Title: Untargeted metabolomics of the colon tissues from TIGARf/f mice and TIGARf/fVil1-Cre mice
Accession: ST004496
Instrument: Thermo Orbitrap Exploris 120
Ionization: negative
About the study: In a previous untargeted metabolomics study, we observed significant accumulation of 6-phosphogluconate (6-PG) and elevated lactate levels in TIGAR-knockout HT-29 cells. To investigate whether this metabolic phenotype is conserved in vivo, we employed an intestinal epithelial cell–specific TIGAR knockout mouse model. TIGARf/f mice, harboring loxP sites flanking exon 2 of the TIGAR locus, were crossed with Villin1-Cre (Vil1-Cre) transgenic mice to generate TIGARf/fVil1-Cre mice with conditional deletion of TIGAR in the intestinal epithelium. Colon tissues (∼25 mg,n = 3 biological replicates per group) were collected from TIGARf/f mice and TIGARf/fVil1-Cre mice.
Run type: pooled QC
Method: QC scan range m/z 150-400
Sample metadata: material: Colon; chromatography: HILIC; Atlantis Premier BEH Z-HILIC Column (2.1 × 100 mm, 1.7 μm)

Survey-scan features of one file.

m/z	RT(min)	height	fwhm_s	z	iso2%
165.8944	3.65	4.6e3	10	-	-
224.8034	3.65	1.1e4	11	-	-
204.0695	3.65	8.3e3	9	-	-
302.9167	3.65	5.6e3	8	-	-
383.1068	3.65	5.5e3	11	-	-
188.9855	3.65	4.7e3	11	-	-
201.1132	3.65	4.5e3	12	-	-
212.9072	3.65	4.4e3	10	-	-
215.8376	3.65	3.4e3	8	-	-
368.9302	3.65	3.3e3	9	-	-
185.0220	3.65	1.5e4	2	-	-
274.9762	3.65	7.8e3	10	-	-
158.0346	3.65	7.5e3	5	-	-
169.0266	3.65	4.8e3	10	-	-
157.0118	3.65	4.7e3	28	-	-
368.2224	3.65	4.0e3	22	-	-
177.9580	3.65	3.8e3	19	-	-
328.0586	3.65	3.7e3	9	-	-
218.9992	3.65	3.5e3	4	-	-
309.0010	3.65	3.4e3	7	-	-
215.1652	3.65	3.1e3	12	-	-
216.0819	3.66	1.4e4	5	-	-
288.9791	3.66	1.3e4	8	-	-
156.0190	3.66	6.8e3	7	-	-
187.0724	3.66	6.6e3	3	-	-
230.0849	3.66	4.6e3	8	-	-
282.9580	3.66	4.1e3	8	-	-
238.9686	3.67	1.6e4	11	-	-
230.0103	3.67	7.2e3	2	-	-
173.0456	3.67	7.0e3	22	-	-
155.0714	3.67	4.5e3	24	-	-
173.0347	3.67	3.4e3	11	-	-
318.9798	3.67	3.4e3	4	-	-
312.9728	3.67	3.2e3	7	-	-
167.0133	3.68	4.3e3	2	-	-
232.9754	3.69	9.6e3	30	-	-
165.0193	3.69	5.9e3	5	-	-
174.0297	3.70	3.6e3	7	-	-
178.8152	3.70	3.3e3	9	-	-
328.9841	3.70	1.1e4	11	-	-
